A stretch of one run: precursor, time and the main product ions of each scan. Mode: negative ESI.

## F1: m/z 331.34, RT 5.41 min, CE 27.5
# big peaks [over 30%]
286.28 / 313.19
# mid-size peaks [5 to 30%]
232.23 / 285.54 / 287.30 / 314.32
# small peaks [up to 5%]
331.43

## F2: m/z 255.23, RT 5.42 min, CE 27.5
# big peaks [over 30%]
255.27
# mid-size peaks [5 to 30%]
237.16
# small peaks [up to 5%]
225.74 / 238.19

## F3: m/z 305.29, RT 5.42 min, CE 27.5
# big peaks [over 30%]
261.27 / 287.25
# mid-size peaks [5 to 30%]
207.21 / 262.37 / 285.41 / 288.26 / 303.12
# small peaks [up to 5%]
205.27

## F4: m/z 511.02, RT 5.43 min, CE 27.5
# big peaks [over 30%]
227.15 / 255.25 / 282.21 / 423.33
# mid-size peaks [5 to 30%]
274.00 / 280.96 / 283.17 / 390.37 / 447.43 / 467.57 / 469.24 / 478.53 / 492.25 / 496.42

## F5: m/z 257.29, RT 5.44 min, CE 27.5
# big peaks [over 30%]
238.19 / 257.30

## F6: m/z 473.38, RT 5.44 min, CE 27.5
# big peaks [over 30%]
205.14 / 457.33 / 458.29 / 473.33
# mid-size peaks [5 to 30%]
206.12 / 267.14 / 443.34 / 459.29
# small peaks [up to 5%]
268.10 / 401.30 / 416.28 / 444.38

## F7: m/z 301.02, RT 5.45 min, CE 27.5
# big peaks [over 30%]
251.12 / 253.24 / 254.21 / 257.23 / 271.19 / 282.16 / 283.39 / 297.35 / 299.08
# mid-size peaks [5 to 30%]
177.13 / 190.99 / 230.27 / 270.11 / 295.15

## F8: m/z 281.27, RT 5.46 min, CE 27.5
# big peaks [over 30%]
263.26 / 281.26
# mid-size peaks [5 to 30%]
264.33
# small peaks [up to 5%]
245.20

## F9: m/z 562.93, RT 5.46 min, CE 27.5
# big peaks [over 30%]
297.52 / 323.34 / 325.57 / 428.17 / 429.44 / 430.47 / 545.57
# mid-size peaks [5 to 30%]
281.92 / 481.43 / 501.53 / 518.66 / 519.36 / 548.52 / 561.11

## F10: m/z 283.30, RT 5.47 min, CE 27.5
# big peaks [over 30%]
264.24
# mid-size peaks [5 to 30%]
96.08 / 184.14
# small peaks [up to 5%]
263.04 / 283.54

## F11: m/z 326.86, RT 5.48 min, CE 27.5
# big peaks [over 30%]
309.30
# mid-size peaks [5 to 30%]
182.91 / 184.09 / 281.32 / 307.21 / 308.67 / 311.14
# small peaks [up to 5%]
285.16 / 291.30 / 295.35 / 298.36 / 312.18

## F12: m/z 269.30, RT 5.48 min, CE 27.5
# big peaks [over 30%]
269.26
# mid-size peaks [5 to 30%]
251.31 / 252.42

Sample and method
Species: Rattus norvegicus
Mass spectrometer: Thermo Q Exactive Orbitrap
Run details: method: negative mode, reversed phase C18-PFP; material: brain tissue; chromatography: Reversed phase; ACE Excel 2 C18-PFP (100 x 2.1mm, 2um)
Dataset: Cocaine administration and withdrawal
Repository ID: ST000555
